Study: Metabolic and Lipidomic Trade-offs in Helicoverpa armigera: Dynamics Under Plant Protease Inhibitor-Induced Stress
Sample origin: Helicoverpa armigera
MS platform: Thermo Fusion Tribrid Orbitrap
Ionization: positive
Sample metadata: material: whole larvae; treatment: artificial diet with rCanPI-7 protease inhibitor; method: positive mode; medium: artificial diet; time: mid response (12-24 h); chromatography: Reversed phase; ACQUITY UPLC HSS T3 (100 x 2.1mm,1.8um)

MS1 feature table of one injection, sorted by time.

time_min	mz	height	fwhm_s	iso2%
12.32	838.632	8.1e5	13	-
12.32	797.614	7.8e5	14	-
12.32	539.503	3.4e5	16	-
12.32	786.680	2.7e5	13	-
12.32	811.592	2.6e5	21	-
12.32	719.607	2.5e5	18	-
12.32	1189.760	2.1e5	22	-
12.32	804.551	1.8e5	13	-
12.35	565.519	9.9e5	16	-
12.35	835.602	4.3e5	26	-
12.35	283.263	2.4e5	20	-
12.35	585.486	1.6e5	20	-
12.35	433.368	9.8e4	18	-
12.38	598.577	9.8e5	15	-
12.38	779.604	7.5e5	13	-
12.38	632.559	6.0e5	9	-
12.38	654.603	5.6e5	13	-
12.38	597.486	4.0e5	11	-
12.38	629.512	3.8e5	13	-
12.38	809.614	2.5e5	9	-
12.38	850.555	2.1e5	20	-
12.38	540.508	2.0e5	13	-
12.38	969.786	1.7e5	20	-
12.38	757.557	1.5e5	20	-
12.38	627.539	1.4e5	9	-
12.38	620.561	1.3e5	22	-
12.41	657.507	1.1e6	9	14
12.41	1184.003	4.7e5	6	-
12.41	922.771	3.1e5	25	-
12.44	693.564	4.9e5	18	-
12.44	650.572	4.6e5	15	-
12.44	1183.059	3.6e5	13	57
12.44	659.483	3.2e5	9	-
12.44	602.548	2.6e5	15	-
12.44	569.514	2.4e5	8	-
12.44	683.522	2.0e5	11	-
12.44	782.645	1.6e5	18	-
12.44	1155.048	1.4e5	9	-
12.44	614.484	1.2e5	95	-
12.48	562.556	9.2e5	11	-
12.48	800.659	5.2e5	15	-
12.48	633.486	4.8e5	13	-
12.48	857.685	3.4e5	11	-
12.48	516.441	3.1e5	15	-
12.48	566.513	2.8e5	15	-
12.48	261.221	2.6e5	17	-
12.48	679.431	1.8e5	8	-
12.48	554.514	1.1e5	18	-
12.48	951.805	8.0e4	15	-
12.51	532.472	1.1e6	25	-
12.51	684.203	8.4e5	11	41
12.51	480.514	5.6e5	9	-
12.51	515.446	2.9e5	24	-
12.51	638.600	2.3e5	13	-
12.51	429.373	2.2e5	24	-
12.53	801.557	1.2e5	22	-
12.57	756.649	1.1e6	11	-
12.57	659.501	8.6e5	16	-
12.57	711.514	4.4e5	14	-
12.57	826.633	4.0e5	26	-
12.57	876.730	2.3e5	37	-
12.57	639.607	2.2e5	9	-
12.57	799.629	1.5e5	13	-
12.57	694.579	1.5e5	7	-
12.57	726.624	1.4e5	13	-
12.57	614.535	9.2e4	9	-
12.60	926.744	1.1e6	22	-
12.60	341.305	5.9e5	13	-
12.60	748.585	3.5e5	14	-
12.60	797.625	2.4e5	9	-
12.60	548.504	1.6e5	13	-
12.60	482.405	1.4e5	31	-
12.60	757.558	1.3e5	18	-
12.60	667.570	1.2e5	14	-
12.63	582.582	9.5e5	13	-
12.63	307.263	1.2e5	9	-
12.63	664.624	1.1e5	13	-
12.66	669.543	5.5e5	13	-
12.66	668.619	4.9e5	11	-
12.66	800.556	3.0e5	20	-
12.66	634.575	2.9e5	14	-
12.66	931.700	2.4e5	22	-
12.66	802.676	2.4e5	9	-
12.66	636.593	1.9e5	9	-
12.66	463.487	1.1e5	13	-
12.66	752.641	1.1e5	25	-
12.69	606.582	6.0e5	13	-
12.69	822.598	4.8e5	40	-
12.69	633.507	3.0e5	20	-
12.69	666.567	2.4e5	13	-
12.69	811.629	1.9e5	16	-
12.69	622.577	1.4e5	39	-
12.69	659.578	1.4e5	13	-
12.72	588.572	2.8e5	13	-
12.72	756.556	2.2e5	55	-
12.72	795.223	2.1e5	18	-
12.72	802.569	1.9e5	24	-
12.72	656.619	1.5e5	11	-
12.72	1021.795	1.4e5	15	-
12.72	996.782	1.2e5	11	-
12.72	850.554	9.3e4	13	-
12.72	591.535	8.7e4	31	-
12.72	584.473	8.1e4	11	-
12.75	594.546	1.1e6	22	-
12.75	626.572	1.0e6	13	-
12.75	616.564	9.1e5	15	-
12.75	933.717	8.9e5	31	-
12.75	789.576	8.4e5	18	-
12.75	799.608	7.0e5	15	-
12.75	832.654	4.9e5	16	-
12.75	197.153	4.9e5	18	-
12.75	197.156	3.4e5	16	-
12.75	826.573	3.3e5	15	-
12.75	568.530	3.2e5	24	-
12.75	631.528	3.0e5	15	-
12.75	354.409	2.9e5	41	-
12.75	197.403	2.5e5	16	-
12.75	782.091	2.5e5	16	-
12.75	646.575	2.4e5	13	-
12.75	740.639	2.2e5	7	-
12.75	799.100	2.0e5	13	-
12.75	804.657	1.9e5	9	-
12.75	786.658	1.9e5	11	-
12.75	197.406	1.6e5	16	-
12.75	769.618	1.3e5	14	-
12.75	870.556	1.3e5	11	-
12.75	805.554	1.1e5	29	-
12.75	555.354	1.1e5	14	-
12.75	635.578	9.1e4	13	-
12.75	813.116	8.6e4	13	-
12.78	811.101	7.7e5	13	-
12.78	788.562	6.3e5	18	-
12.78	746.606	5.2e5	13	-
12.78	788.549	4.1e5	11	-
12.78	823.631	4.0e5	15	-
12.78	658.575	2.9e5	14	-
12.78	946.574	2.5e5	15	-
12.78	511.327	2.5e5	9	-
12.78	710.629	1.5e5	27	-
12.78	438.379	1.5e5	44	-
12.78	526.432	1.3e5	111	-
12.78	932.705	1.2e5	22	-
12.78	795.101	1.2e5	13	-
12.78	1014.561	9.8e4	11	-
12.78	891.750	9.6e4	15	-
12.81	766.656	2.6e5	18	-
12.84	762.646	8.9e5	11	-
12.84	794.605	5.1e5	16	-
12.84	796.110	4.1e5	11	-
12.84	810.091	2.5e5	16	-
12.87	626.609	9.6e5	13	-
12.87	701.548	5.6e5	11	-
12.87	668.656	4.8e5	15	-
12.87	862.630	4.2e5	9	-
12.87	849.608	3.8e5	11	-
12.87	659.524	2.6e5	9	-
12.87	599.501	2.0e5	26	-
12.87	897.716	1.9e5	18	-
12.87	947.577	1.8e5	13	-
12.87	657.544	1.7e5	15	-
12.87	824.107	1.7e5	15	-
12.87	868.559	1.6e5	17	-
12.90	682.635	1.0e6	13	17
12.90	652.588	8.5e5	17	-
12.90	768.630	3.9e5	11	-
12.90	295.263	3.4e5	20	-
12.90	907.701	3.2e5	22	-
12.90	904.602	2.4e5	32	-
12.90	661.594	1.9e5	13	-
12.90	723.604	1.6e5	17	-
12.90	466.498	1.6e5	13	-
12.90	852.730	1.5e5	11	-
12.90	704.617	1.5e5	11	-
12.90	648.591	1.4e5	9	-
12.90	685.537	1.4e5	15	-
12.90	913.691	1.1e5	11	-
12.90	809.618	8.0e4	7	-
12.90	950.801	6.9e4	18	-
12.93	593.599	8.2e5	11	-
12.93	721.596	3.1e5	13	-
12.93	892.761	2.5e5	26	-
12.93	882.719	2.1e5	13	-
12.93	706.599	1.8e5	15	-
12.93	567.535	1.6e5	11	-
12.93	652.624	1.2e5	24	-
12.93	670.636	1.1e5	9	-
12.93	355.413	7.4e4	20	-
12.96	602.588	7.5e5	9	-
12.96	620.599	7.5e5	11	-
12.96	908.735	5.1e5	13	-
12.96	635.502	3.1e5	13	-
12.96	814.587	2.6e5	17	-
12.96	590.588	2.1e5	9	-
12.96	406.329	1.6e5	41	-
12.99	758.223	9.7e5	9	35
12.99	608.598	7.3e5	13	-
12.99	687.515	7.0e5	13	-
12.99	605.551	6.9e5	9	-
12.99	341.305	6.1e5	11	-
12.99	716.641	5.7e5	15	-
12.99	597.546	4.7e5	11	-
12.99	623.562	3.7e5	11	-
12.99	713.532	3.3e5	13	-
12.99	642.568	3.0e5	11	-
12.99	922.772	2.9e5	13	-
12.99	661.518	2.7e5	15	-
12.99	755.504	2.6e5	13	-
12.99	636.506	2.2e5	9	-
12.99	293.211	1.8e5	115	-
12.99	339.345	1.6e5	98	-
12.99	949.791	1.5e5	17	-
12.99	630.581	1.2e5	17	-
12.99	677.487	9.6e4	17	-
12.99	203.657	7.9e4	9	-
12.99	680.619	7.5e4	7	-
12.99	584.474	5.7e4	11	-
13.02	784.683	8.4e5	11	-
13.02	877.729	4.7e5	13	-
13.02	833.707	2.4e5	17	-
13.02	668.584	2.1e5	15	-
13.02	508.546	1.9e5	13	-
13.02	997.796	1.5e5	15	-
13.02	925.690	1.3e5	32	-
13.02	856.704	1.1e5	39	-
13.02	954.752	9.9e4	19	-
13.05	784.622	1.1e6	15	-
13.05	631.567	1.1e5	11	-
13.08	726.641	6.3e5	11	-
13.08	692.620	3.9e5	15	-
13.08	596.562	3.9e5	25	-
13.08	782.604	2.4e5	21	-
13.08	894.776	1.3e5	38	-
13.08	692.656	1.3e5	13	-
13.08	1006.784	1.2e5	15	-
13.08	553.520	1.1e5	11	-
13.08	687.533	1.1e5	9	-
13.08	871.723	6.5e4	19	-
13.11	858.719	9.9e5	25	-
13.11	671.559	9.7e5	15	10
13.11	610.614	6.8e5	9	-
13.11	832.704	5.0e5	17	-
13.11	959.805	4.1e5	32	-
13.11	662.607	2.8e5	11	-
13.11	957.788	2.8e5	43	-
13.11	684.651	2.7e5	11	-
13.11	666.639	2.7e5	25	-
13.11	953.722	2.2e5	28	-
13.11	1030.658	1.7e5	9	-
13.11	1023.811	1.5e5	17	-
13.11	664.625	1.2e5	7	-
13.11	694.599	1.1e5	13	-
13.11	981.773	1.1e5	11	-
13.11	943.780	1.1e5	9	-
13.11	570.546	1.0e5	7	-
13.11	311.185	9.3e4	87	-
13.11	900.731	9.3e4	17	-
13.11	972.590	8.1e4	11	-
13.11	1035.613	6.4e4	11	-
13.15	825.646	3.5e5	15	-
13.15	628.375	3.0e5	17	-
13.15	863.674	2.6e5	21	-
13.15	582.546	2.5e5	22	-
13.15	918.777	2.1e5	38	-
13.15	916.761	1.7e5	30	-
13.15	1056.674	1.5e5	21	-
13.15	951.706	1.3e5	41	-
13.15	632.597	1.2e5	22	-
13.15	837.658	1.0e5	23	-
13.15	684.615	9.6e4	11	-
13.15	898.720	6.8e4	17	-
13.18	661.538	7.3e5	17	-
13.18	783.637	4.3e5	19	-
13.18	604.603	2.0e5	15	-
13.18	923.732	1.4e5	9	-
13.18	1061.629	1.3e5	13	-
13.18	925.747	1.2e5	15	-
13.18	794.688	1.1e5	17	-
13.18	277.216	7.7e4	36	-
13.18	677.512	7.6e4	13	-
13.21	889.690	5.6e5	13	-
13.21	878.746	4.8e5	23	-
13.21	654.604	3.7e5	13	-
13.21	644.596	2.9e5	12	-
13.21	883.701	2.1e5	37	-
13.21	659.559	1.7e5	12	-
13.21	601.518	8.2e4	23	-
13.21	517.437	8.0e4	17	-
13.24	776.618	6.7e5	30	11
13.24	824.615	3.6e5	13	-
13.24	744.593	3.6e5	13	-
13.24	960.803	2.4e5	15	-
13.24	958.810	2.2e5	30	-
13.24	795.636	2.2e5	17	-
13.24	931.679	1.9e5	12	-
13.24	677.548	1.5e5	8	-
13.27	672.593	9.2e5	12	10
13.27	703.563	4.3e5	10	-
13.27	887.731	3.9e5	10	-
13.27	846.719	3.1e5	19	-
13.27	738.661	2.3e5	12	-
13.27	789.653	2.2e5	13	-
13.27	954.725	1.5e5	30	-
13.27	650.646	1.5e5	13	-
13.27	745.559	1.2e5	25	-
13.27	682.488	1.1e5	30	-
13.27	540.448	8.4e4	19	-
13.27	851.675	8.4e4	13	-
13.27	812.603	8.3e4	15	-
13.27	857.707	7.8e4	12	-
13.27	685.436	7.1e4	10	-
13.27	566.571	6.8e4	13	-
13.31	880.763	9.9e5	15	-
13.31	882.777	5.8e5	12	15
13.31	885.716	5.6e5	13	-
13.31	708.615	5.1e5	15	-
13.31	786.637	4.3e5	28	-
13.31	647.492	3.7e5	13	-
13.31	961.823	3.6e5	23	-
13.31	927.706	3.1e5	12	-
13.31	687.554	2.4e5	13	-
13.31	680.619	2.2e5	15	-
13.31	942.794	2.1e5	10	-
13.31	788.660	2.1e5	13	-
13.31	807.636	1.8e5	17	-
13.31	724.625	1.7e5	10	-
13.31	820.703	1.6e5	15	-
13.31	903.707	1.4e5	8	-
13.31	284.331	1.2e5	59	-
13.31	655.607	1.2e5	13	-
13.31	650.609	1.1e5	21	-
13.31	866.665	9.3e4	19	-
13.31	362.926	8.9e4	49	-
13.31	226.952	7.4e4	34	-
13.31	658.511	6.7e4	41	-
13.34	808.704	4.0e5	13	-
13.34	647.435	3.8e5	10	-
13.34	898.750	3.7e5	21	-
13.34	877.690	3.6e5	15	-
13.34	999.812	2.9e5	13	-
13.34	920.792	2.1e5	36	-
13.34	1025.827	1.8e5	13	-
13.34	965.779	1.7e5	23	-
13.34	430.914	1.7e5	34	-
13.34	636.630	1.4e5	9	-
13.34	646.613	1.4e5	10	-
13.34	637.633	1.1e5	11	-
13.34	353.232	1.0e5	63	-
13.34	963.764	1.0e5	26	-
13.34	667.643	9.7e4	21	-
13.34	634.542	9.2e4	15	-
13.37	879.746	7.2e5	15	-
13.37	819.627	4.9e5	9	-
13.37	853.729	4.6e5	13	-
13.37	676.660	1.1e5	15	-
13.40	832.242	7.5e5	11	60
13.40	338.342	6.7e5	137	-
13.40	839.675	3.8e5	15	-
13.40	960.825	3.4e5	32	-
13.40	341.305	3.3e5	13	-
13.40	625.577	2.4e5	9	-
13.40	1032.674	1.8e5	9	-
13.40	663.532	1.6e5	9	-
13.40	772.275	1.5e5	13	-
13.43	715.547	7.9e5	11	-
13.43	673.575	4.6e5	11	-
13.43	768.651	4.5e5	11	-
13.43	783.535	2.9e5	11	-
13.43	881.665	2.4e5	9	-
13.43	705.580	2.1e5	9	-
13.43	1008.800	1.8e5	17	-
13.43	843.708	1.7e5	17	-
13.43	1058.689	1.7e5	13	-
13.43	922.807	1.6e5	13	-
13.43	700.626	1.6e5	7	-
13.43	705.518	1.3e5	19	-
13.43	315.253	1.1e5	15	-
13.43	722.630	9.4e4	13	-
13.43	827.662	8.4e4	15	-
13.46	828.649	1.0e6	32	14
13.46	799.642	9.2e5	49	-
13.46	802.670	3.7e5	7	-
13.46	728.656	3.7e5	11	-
13.46	911.809	2.9e5	28	-
13.46	883.723	2.7e5	11	-
13.46	670.599	2.2e5	19	-
13.46	384.347	2.2e5	67	-
13.46	696.614	2.0e5	15	-
13.46	908.685	1.6e5	15	-
13.46	305.269	1.5e5	93	-
13.46	830.685	1.2e5	19	-
13.46	633.582	1.2e5	21	-
13.46	615.499	1.2e5	9	-
13.46	728.635	1.1e5	9	-
13.46	720.687	1.1e5	9	-
13.46	555.856	1.0e5	21	-
13.46	316.212	6.3e4	23	-
13.49	912.820	5.3e5	15	-
13.49	228.194	1.3e5	11	-
13.49	975.680	1.3e5	9	-
13.52	775.670	9.4e5	17	-
